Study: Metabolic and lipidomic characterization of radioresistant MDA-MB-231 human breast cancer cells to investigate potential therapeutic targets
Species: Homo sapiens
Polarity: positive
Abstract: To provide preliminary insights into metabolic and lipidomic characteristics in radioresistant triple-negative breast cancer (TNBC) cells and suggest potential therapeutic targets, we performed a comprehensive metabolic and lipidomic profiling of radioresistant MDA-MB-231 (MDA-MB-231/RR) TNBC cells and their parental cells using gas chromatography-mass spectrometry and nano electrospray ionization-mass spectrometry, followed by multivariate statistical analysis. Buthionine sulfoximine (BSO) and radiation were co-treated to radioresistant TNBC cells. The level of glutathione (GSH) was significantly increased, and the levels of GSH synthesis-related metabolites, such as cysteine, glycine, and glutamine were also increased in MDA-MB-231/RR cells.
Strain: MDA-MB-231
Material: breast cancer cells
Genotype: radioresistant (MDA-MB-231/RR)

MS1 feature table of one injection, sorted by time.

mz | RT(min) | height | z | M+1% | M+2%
733.2 | 0.77 | 2.0e4 | - | - | -
720.9 | 0.77 | 1.9e4 | - | - | -
684.1 | 0.77 | 2.5e4 | - | - | -
687.7 | 0.77 | 2.3e4 | - | - | -
590.0 | 0.77 | 2.1e4 | - | - | -
828.4 | 0.77 | 2.0e4 | - | - | -
732.7 | 0.77 | 4.0e4 | - | - | -
592.3 | 0.77 | 3.4e4 | - | - | -
768.4 | 0.77 | 3.2e4 | - | - | -
822.6 | 0.77 | 2.7e4 | - | - | -
817.5 | 0.77 | 2.7e4 | - | - | -
744.5 | 0.77 | 2.5e4 | - | - | -
835.9 | 0.77 | 2.4e4 | - | - | -
580.7 | 0.77 | 2.4e4 | - | - | -
809.8 | 0.77 | 2.4e4 | - | - | -
826.1 | 0.77 | 2.2e4 | - | - | -
677.0 | 0.77 | 2.1e4 | - | - | -
676.3 | 0.77 | 1.9e4 | - | - | -
532.1 | 0.77 | 3.4e4 | - | - | -
895.8 | 0.77 | 3.1e4 | 1 | 67 | -
784.3 | 0.77 | 2.9e4 | - | - | -
798.6 | 0.77 | 2.7e4 | - | - | -
986.4 | 0.77 | 2.6e4 | - | - | -
562.7 | 0.77 | 2.5e4 | - | - | -
829.0 | 0.77 | 2.4e4 | - | - | -
774.1 | 0.77 | 2.3e4 | - | - | -
1008.4 | 0.77 | 2.2e4 | - | - | -
1041.5 | 0.77 | 2.0e4 | - | - | -
675.9 | 0.77 | 1.9e4 | - | - | -
610.0 | 0.77 | 4.1e4 | - | - | -
895.6 | 0.77 | 3.8e4 | - | - | -
703.5 | 0.77 | 2.8e4 | - | - | -
762.7 | 0.77 | 2.5e4 | - | - | -
773.1 | 0.77 | 2.4e4 | - | - | -
831.7 | 0.77 | 2.3e4 | - | - | -
533.0 | 0.77 | 2.2e4 | - | - | -
688.4 | 0.77 | 2.1e4 | - | - | -
774.6 | 0.78 | 3.2e4 | - | - | -
776.8 | 0.78 | 2.2e4 | - | - | -
794.3 | 0.78 | 2.1e4 | - | - | -
